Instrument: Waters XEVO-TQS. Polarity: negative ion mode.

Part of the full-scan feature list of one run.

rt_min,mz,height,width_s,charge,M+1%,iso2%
4.66,262.713,2.1e7,8,-,-,-
4.66,263.097,1.9e7,8,-,-,-
4.66,262.841,1.9e7,8,-,-,-
4.66,262.777,1.9e7,8,-,-,-
4.66,263.033,1.8e7,8,-,-,-
4.66,262.905,1.7e7,8,-,-,-
4.66,262.649,1.7e7,8,-,-,-
4.66,263.161,1.5e7,8,-,-,-
4.66,263.225,1.5e7,8,-,-,-
4.66,262.969,1.5e7,8,-,-,-
4.66,262.585,1.5e7,10,-,-,-
4.72,293.128,1.4e7,8,-,-,-
4.72,293.064,1.2e7,12,-,-,-
4.72,292.808,1.2e7,6,-,-,-
4.72,293.384,1.2e7,6,-,-,-
4.72,293.256,1.1e7,8,-,-,-
5.71,295.049,2.0e7,10,-,-,-
5.71,295.177,2.0e7,8,-,-,-
5.71,295.113,1.7e7,12,-,-,-
5.71,295.241,1.7e7,12,-,-,-
5.71,295.305,1.6e7,10,-,-,-
5.71,294.985,1.6e7,12,-,-,-
5.71,294.921,1.5e7,10,-,-,-
5.71,294.729,1.5e7,8,-,-,-
5.71,295.369,1.5e7,10,-,-,-
5.71,294.857,1.4e7,12,-,-,-
5.71,295.433,1.4e7,8,-,-,-
5.71,294.792,1.3e7,10,-,-,-
5.71,294.664,1.3e7,12,-,-,-
5.85,419.007,1.2e7,6,-,-,-
5.85,418.751,1.2e7,10,-,-,-
6.05,297.610,1.3e8,8,-,-,-
6.05,297.674,1.2e8,6,-,-,-
6.05,298.122,1.1e8,8,-,-,-
6.05,298.186,1.1e8,8,-,-,-
6.05,298.058,1.1e8,8,-,-,-
6.05,297.994,1.1e8,8,-,-,-
6.05,297.930,1.1e8,8,-,-,-
6.05,297.738,1.1e8,8,-,-,-
6.05,297.866,1.1e8,6,-,-,-
6.05,298.250,1.1e8,8,-,-,-
6.05,298.314,1.0e8,8,-,-,-
6.05,298.378,9.8e7,8,-,-,-
6.05,297.802,9.8e7,8,-,-,-
6.05,298.442,7.9e7,8,-,-,-
6.05,298.506,6.4e7,8,-,-,-
6.05,298.634,4.1e7,6,-,-,-
6.05,298.570,3.9e7,8,-,-,-
6.05,299.019,3.9e7,6,-,-,-
6.05,299.147,3.7e7,8,-,-,-
6.05,299.211,3.7e7,8,-,-,-
6.05,299.083,3.7e7,8,-,-,-
6.05,298.698,3.6e7,8,-,-,-
6.05,298.890,3.3e7,8,-,-,-
6.05,299.403,3.3e7,8,-,-,-
6.05,298.954,3.3e7,8,-,-,-
6.05,299.275,3.1e7,8,-,-,-
6.05,299.339,3.1e7,8,-,-,-
6.05,298.826,3.1e7,8,-,-,-
6.05,298.762,3.1e7,8,-,-,-
6.05,299.467,2.5e7,6,-,-,-
6.05,299.531,2.0e7,8,-,-,-
6.05,617.094,1.1e7,8,-,-,-
6.08,297.482,1.3e8,8,-,-,-
6.08,297.418,1.3e8,8,-,-,-
6.08,297.546,1.3e8,8,-,-,-
6.08,297.290,1.3e8,10,-,-,-
6.08,297.226,1.3e8,10,-,-,-
6.08,297.162,1.3e8,10,-,-,-
6.08,297.098,1.3e8,10,-,-,-
6.08,297.034,1.3e8,12,-,-,-
6.08,296.649,1.3e8,8,-,-,-
6.08,296.970,1.3e8,10,-,-,-
6.08,296.906,1.3e8,8,-,-,-
6.08,296.841,1.3e8,8,-,-,-
6.08,296.713,1.3e8,8,-,-,-
6.08,297.354,1.3e8,10,-,-,-
6.08,296.777,1.3e8,8,-,-,-
6.08,296.585,1.2e8,8,-,-,-
6.08,296.521,2.9e7,8,-,-,-
6.08,61.955,1.1e7,96,-,-,-
6.15,323.286,1.5e7,14,-,-,-
6.15,323.222,1.4e7,14,-,-,-
6.15,322.966,1.4e7,14,-,-,-
6.15,323.414,1.2e7,14,-,-,-
6.15,322.902,1.1e7,16,-,-,-
6.19,323.030,1.4e7,14,-,-,-
6.19,322.838,1.2e7,14,-,-,-
6.22,323.158,1.4e7,14,-,-,-
6.22,323.350,1.4e7,14,-,-,-
6.22,323.094,1.3e7,14,-,-,-
6.25,311.376,1.3e8,20,-,-,-
6.25,311.440,1.3e8,20,-,-,-
6.25,312.337,1.3e8,12,-,-,-
6.25,311.056,1.3e8,20,-,-,-
6.25,311.184,1.3e8,20,-,-,-
6.25,311.120,1.3e8,20,-,-,-
6.25,310.992,1.3e8,20,-,-,-
6.25,310.864,1.3e8,20,-,-,-
6.25,310.928,1.3e8,20,-,-,-
6.25,311.248,1.3e8,20,-,-,-
6.25,311.312,1.3e8,20,-,-,-
6.25,312.529,1.1e8,10,-,-,-
6.25,313.105,7.7e7,10,-,-,-
6.25,313.169,7.3e7,10,-,-,-
6.25,312.977,7.1e7,10,-,-,-
6.25,313.233,7.1e7,10,-,-,-
6.25,312.913,7.0e7,12,-,-,-
6.25,312.593,6.9e7,12,-,-,-
6.25,312.849,6.2e7,10,-,-,-
6.25,312.721,6.0e7,10,-,-,-
6.25,313.425,6.0e7,10,-,-,-
6.25,312.657,6.0e7,12,-,-,-
6.25,312.785,5.5e7,12,-,-,-
6.25,313.489,4.6e7,10,-,-,-
6.25,313.553,3.1e7,10,-,-,-
6.25,182.990,2.2e7,53,-,-,-
6.25,313.617,1.9e7,8,-,-,-
6.25,182.926,1.9e7,59,-,-,-
6.25,183.182,1.8e7,61,-,-,-
6.25,183.246,1.7e7,31,-,-,-
6.25,182.542,1.5e7,65,-,-,-
6.25,183.311,1.4e7,31,-,-,-
6.25,182.478,1.3e7,37,-,-,-
6.25,314.258,1.3e7,14,-,-,-
6.29,311.568,1.3e8,12,-,-,-
6.29,311.632,1.3e8,12,-,-,-
6.29,311.697,1.3e8,12,-,-,-
6.29,311.761,1.3e8,12,-,-,-
6.29,311.825,1.3e8,10,-,-,-
6.29,311.889,1.3e8,10,-,-,-
6.29,311.953,1.3e8,12,-,-,-
6.29,312.017,1.3e8,10,-,-,-
6.29,311.504,1.3e8,14,-,-,-
6.29,312.401,1.3e8,10,-,-,-
6.29,312.145,1.3e8,12,-,-,-
6.29,312.081,1.3e8,12,-,-,-
6.29,312.273,1.3e8,12,-,-,-
6.29,312.209,1.3e8,12,-,-,-
6.29,310.608,1.3e8,12,-,-,-
6.29,310.672,1.3e8,12,-,-,-
6.29,310.736,1.3e8,16,-,-,-
6.29,310.800,1.3e8,18,-,-,-
6.29,312.465,1.3e8,10,-,-,-
6.29,310.544,7.7e7,12,-,-,-
6.29,313.041,7.0e7,10,-,-,-
6.29,313.297,6.8e7,10,-,-,-
6.29,313.361,6.3e7,10,-,-,-
6.29,645.135,2.5e7,8,-,-,-
6.29,645.263,2.4e7,10,-,-,-
6.29,645.199,2.4e7,10,-,-,-
6.29,645.391,2.4e7,10,-,-,-
6.29,645.007,2.3e7,10,-,-,-
6.29,645.071,2.3e7,8,-,-,-
6.29,645.327,2.2e7,8,-,-,-
6.29,644.878,2.1e7,8,-,-,-
6.29,645.519,2.0e7,8,-,-,-
6.29,182.798,2.0e7,67,-,-,-
6.29,644.943,2.0e7,10,-,-,-
6.29,182.862,1.9e7,39,-,-,-
6.29,182.670,1.8e7,59,-,-,-
6.29,645.583,1.8e7,8,-,-,-
6.29,183.054,1.8e7,67,-,-,-
6.29,645.455,1.7e7,10,-,-,-
6.29,644.814,1.5e7,8,-,-,-
6.29,646.095,1.4e7,6,-,-,-
6.29,645.647,1.3e7,6,-,-,-
6.29,313.681,1.3e7,12,-,-,-
6.39,182.606,1.5e7,43,-,-,-
6.42,337.180,1.1e7,12,-,-,-
6.46,324.951,1.3e8,22,-,-,-
6.46,324.887,1.3e8,20,-,-,-
6.46,325.463,1.3e8,20,-,-,-
6.46,325.399,1.3e8,22,-,-,-
6.46,325.335,1.3e8,22,-,-,-
6.46,325.271,1.3e8,22,-,-,-
6.46,325.207,1.3e8,22,-,-,-
6.46,325.143,1.3e8,22,-,-,-
6.46,325.079,1.3e8,22,-,-,-
6.46,325.015,1.3e8,22,-,-,-
6.46,324.823,1.3e8,20,-,-,-
6.49,326.167,1.3e8,12,-,-,-
6.49,326.103,1.3e8,12,-,-,-
6.49,326.039,1.3e8,12,-,-,-
6.49,325.975,1.3e8,12,-,-,-
6.49,325.911,1.3e8,12,-,-,-
6.49,325.847,1.3e8,12,-,-,-
6.49,325.783,1.3e8,12,-,-,-
6.49,325.719,1.3e8,12,-,-,-
6.49,325.655,1.3e8,12,-,-,-
6.49,325.591,1.3e8,16,-,-,-
6.49,326.231,1.3e8,12,-,-,-
6.49,326.295,1.3e8,12,-,-,-
6.49,326.487,1.3e8,12,-,-,-
6.49,326.423,1.3e8,12,-,-,-
6.49,326.359,1.3e8,12,-,-,-
6.49,324.759,1.3e8,20,-,-,-
6.49,324.695,1.3e8,18,-,-,-
6.49,324.630,1.3e8,14,-,-,-
6.49,326.551,1.3e8,12,-,-,-
6.49,327.192,1.2e8,12,-,-,-
6.49,326.615,1.1e8,10,-,-,-
6.49,327.256,1.1e8,12,-,-,-
6.49,327.128,1.1e8,12,-,-,-
6.49,327.064,1.1e8,12,-,-,-
6.49,327.000,1.0e8,12,-,-,-
6.49,327.320,1.0e8,10,-,-,-
6.49,324.566,1.0e8,12,-,-,-
6.49,326.679,9.9e7,12,-,-,-
6.49,327.384,9.6e7,12,-,-,-
6.49,326.936,9.0e7,12,-,-,-
6.49,326.871,8.9e7,12,-,-,-
6.49,326.807,8.7e7,12,-,-,-
6.49,327.448,8.3e7,10,-,-,-
6.49,326.743,7.9e7,12,-,-,-
6.49,327.512,6.6e7,12,-,-,-
6.49,327.576,4.5e7,10,-,-,-
6.49,673.175,2.5e7,8,-,-,-
6.49,673.495,2.4e7,8,-,-,-
6.49,327.640,2.4e7,14,-,-,-
6.49,673.047,2.2e7,8,-,-,-
6.49,327.704,1.9e7,10,-,-,-
6.49,183.118,1.9e7,41,-,-,-
6.49,328.216,1.8e7,10,-,-,-
6.49,182.734,1.8e7,47,-,-,-
6.49,672.855,1.8e7,8,-,-,-
6.49,327.960,1.8e7,12,-,-,-
6.49,328.088,1.8e7,12,-,-,-
6.49,324.502,1.8e7,12,-,-,-
6.49,328.152,1.7e7,10,-,-,-
6.49,327.768,1.7e7,8,-,-,-
6.49,327.896,1.7e7,10,-,-,-
6.49,328.280,1.7e7,14,-,-,-
6.49,673.687,1.7e7,6,-,-,-
6.49,328.344,1.6e7,10,-,-,-
6.49,328.024,1.5e7,10,-,-,-
6.49,328.472,1.5e7,12,-,-,-
6.49,674.392,1.5e7,8,-,-,-
6.49,674.008,1.4e7,8,-,-,-
6.49,673.943,1.4e7,8,-,-,-
6.49,327.832,1.2e7,12,-,-,-
6.49,674.200,1.1e7,8,-,-,-
6.49,672.791,1.1e7,10,-,-,-
6.53,325.527,1.3e8,20,-,-,-
6.53,673.239,2.4e7,8,-,-,-
6.53,673.303,2.4e7,10,-,-,-
6.53,673.431,2.2e7,8,-,-,-
6.53,673.367,2.2e7,8,-,-,-
6.53,672.919,2.1e7,8,-,-,-
6.53,673.111,2.1e7,10,-,-,-
6.53,672.983,2.0e7,10,-,-,-
6.53,673.559,1.9e7,8,-,-,-
6.53,328.408,1.5e7,12,-,-,-
6.53,673.623,1.3e7,12,-,-,-
6.53,673.815,1.2e7,10,-,-,-
6.53,673.751,1.1e7,8,-,-,-
6.56,169.030,1.2e7,47,-,-,-
6.56,169.222,1.1e7,35,-,-,-
6.70,175.370,2.1e7,27,-,-,-
6.70,146.873,2.0e7,31,-,-,-
6.70,146.809,1.9e7,35,-,-,-
6.70,304.525,1.8e7,18,-,-,-
6.70,146.745,1.7e7,33,-,-,-
6.70,147.065,1.7e7,37,-,-,-
6.70,147.130,1.6e7,37,-,-,-
6.70,147.194,1.3e7,37,-,-,-
6.73,339.933,1.3e8,8,-,-,-
6.73,339.869,1.3e8,8,-,-,-
6.73,339.805,1.3e8,10,-,-,-
6.73,339.741,1.3e8,10,-,-,-
6.73,339.677,1.3e8,8,-,-,-
6.73,340.254,1.3e8,8,-,-,-
6.73,340.318,1.3e8,8,-,-,-
6.73,340.382,1.3e8,8,-,-,-
6.73,340.446,1.3e8,8,-,-,-
6.73,340.126,1.3e8,8,-,-,-
6.73,340.061,1.3e8,8,-,-,-
6.73,339.997,1.3e8,8,-,-,-
6.73,340.189,1.3e8,8,-,-,-
6.73,340.510,1.3e8,6,-,-,-
6.73,340.574,1.2e8,8,-,-,-
6.73,174.858,9.4e7,24,-,-,-
6.73,174.986,9.3e7,24,-,-,-
6.73,174.922,8.9e7,27,-,-,-
6.73,175.050,8.7e7,29,-,-,-
6.73,174.794,8.5e7,24,-,-,-
6.73,175.114,8.3e7,27,-,-,-
6.73,338.589,7.6e7,8,-,-,-
6.73,174.538,7.6e7,29,-,-,-
6.73,175.178,7.4e7,29,-,-,-
6.73,341.406,7.3e7,8,-,-,-
6.73,341.022,7.3e7,6,-,-,-
6.73,340.638,7.2e7,6,-,-,-
6.73,341.214,7.2e7,8,-,-,-
6.73,341.278,7.2e7,6,-,-,-
6.73,341.150,7.1e7,8,-,-,-
6.73,340.958,6.9e7,6,-,-,-
6.73,341.342,6.7e7,8,-,-,-
6.73,341.086,6.6e7,6,-,-,-
6.73,340.894,6.4e7,6,-,-,-
6.73,174.474,6.4e7,31,-,-,-
6.73,340.830,6.0e7,6,-,-,-
6.73,340.766,5.7e7,6,-,-,-
6.73,340.702,5.7e7,8,-,-,-
6.73,341.470,5.7e7,6,-,-,-
6.73,175.242,5.7e7,31,-,-,-
6.73,174.409,5.0e7,31,-,-,-
6.73,341.534,4.9e7,8,-,-,-
6.73,468.946,4.4e7,6,-,-,-
6.73,469.074,4.1e7,8,-,-,-
6.73,469.010,4.0e7,8,-,-,-
6.73,469.138,3.9e7,8,-,-,-
6.73,469.266,3.8e7,8,-,-,-
6.73,468.882,3.7e7,8,-,-,-
6.73,469.202,3.5e7,8,-,-,-
6.73,469.330,3.4e7,8,-,-,-
6.73,341.598,3.3e7,6,-,-,-
6.73,468.818,3.1e7,8,-,-,-
6.73,469.395,3.1e7,8,-,-,-
6.73,468.690,2.9e7,8,-,-,-
6.73,469.459,2.6e7,8,-,-,-
6.73,468.754,2.6e7,8,-,-,-
6.73,341.662,2.0e7,8,-,-,-
6.73,304.909,2.0e7,20,-,-,-
6.73,468.626,1.9e7,10,-,-,-
6.73,304.781,1.9e7,22,-,-,-
6.73,305.165,1.6e7,24,-,-,-
6.73,146.681,1.4e7,35,-,-,-
6.73,304.461,1.3e7,16,-,-,-
6.73,338.525,1.2e7,16,-,-,-
6.73,305.294,1.1e7,20,-,-,-
6.76,338.781,1.3e8,12,-,-,-
6.76,338.717,1.3e8,12,-,-,-
6.76,338.653,1.3e8,10,-,-,-
6.76,338.845,1.3e8,12,-,-,-
6.76,339.101,1.3e8,16,-,-,-
6.76,339.037,1.3e8,14,-,-,-
6.76,338.973,1.3e8,12,-,-,-
6.76,338.909,1.3e8,12,-,-,-
6.76,339.165,1.3e8,22,-,-,-
6.76,339.229,1.3e8,22,-,-,-
6.76,339.293,1.3e8,16,-,-,-
6.76,339.421,1.3e8,14,-,-,-
6.76,339.485,1.3e8,12,-,-,-
6.76,339.613,1.3e8,10,-,-,-
6.76,339.357,1.3e8,16,-,-,-
6.76,339.549,1.3e8,12,-,-,-
6.76,174.730,8.5e7,27,-,-,-
6.76,174.666,8.2e7,27,-,-,-
6.76,304.845,2.1e7,16,-,-,-
6.76,304.973,2.0e7,20,-,-,-
6.76,304.717,2.0e7,18,-,-,-
6.76,304.653,2.0e7,16,-,-,-
6.76,305.101,2.0e7,20,-,-,-
6.80,174.602,7.4e7,33,-,-,-
6.80,175.306,3.6e7,27,-,-,-
6.80,305.037,2.0e7,22,-,-,-
6.80,304.589,1.7e7,18,-,-,-
6.80,146.617,1.5e7,37,-,-,-
6.80,305.229,1.4e7,20,-,-,-
6.80,146.553,1.4e7,37,-,-,-
6.87,147.001,1.5e7,39,-,-,-
6.90,146.937,1.5e7,39,-,-,-
6.97,132.785,2.8e7,84,-,-,-
6.97,353.187,1.2e7,10,-,-,-
6.97,353.059,1.2e7,12,-,-,-
6.97,352.995,1.1e7,10,-,-,-
7.00,132.849,2.4e7,86,-,-,-
7.04,135.218,1.1e7,24,-,-,-
7.07,134.706,2.7e7,88,-,-,-
7.10,132.401,1.6e7,84,-,-,-
7.14,132.977,2.9e7,84,-,-,-
7.14,134.450,2.2e7,80,-,-,-
7.14,133.169,1.8e7,69,-,-,-
7.14,134.386,1.8e7,84,-,-,-
7.14,134.322,1.3e7,82,-,-,-
7.17,135.026,2.8e7,84,-,-,-
7.17,134.578,2.7e7,84,-,-,-
7.17,132.529,2.5e7,84,-,-,-
7.17,135.090,2.3e7,86,-,-,-
7.17,135.154,2.0e7,77,-,-,-
7.55,487.257,1.4e7,12,-,-,-
7.55,487.513,1.4e7,10,-,-,-
7.58,487.065,1.3e7,14,-,-,-
7.58,487.449,1.2e7,10,-,-,-
7.58,487.001,1.2e7,14,-,-,-
7.61,487.129,1.6e7,12,-,-,-
7.61,486.937,1.3e7,10,-,-,-
7.61,487.385,1.2e7,10,-,-,-
7.61,486.873,1.1e7,10,-,-,-
7.61,487.321,1.1e7,14,-,-,-
7.82,255.221,1.3e8,6,-,-,-
7.82,255.285,1.3e8,6,-,-,-
7.82,254.837,1.3e8,6,-,-,-
7.82,255.157,1.3e8,6,-,-,-
7.82,255.093,1.3e8,6,-,-,-
7.82,255.029,1.3e8,6,-,-,-
7.82,254.965,1.3e8,6,-,-,-
7.82,255.413,1.3e8,6,-,-,-
7.82,255.541,1.3e8,6,-,-,-
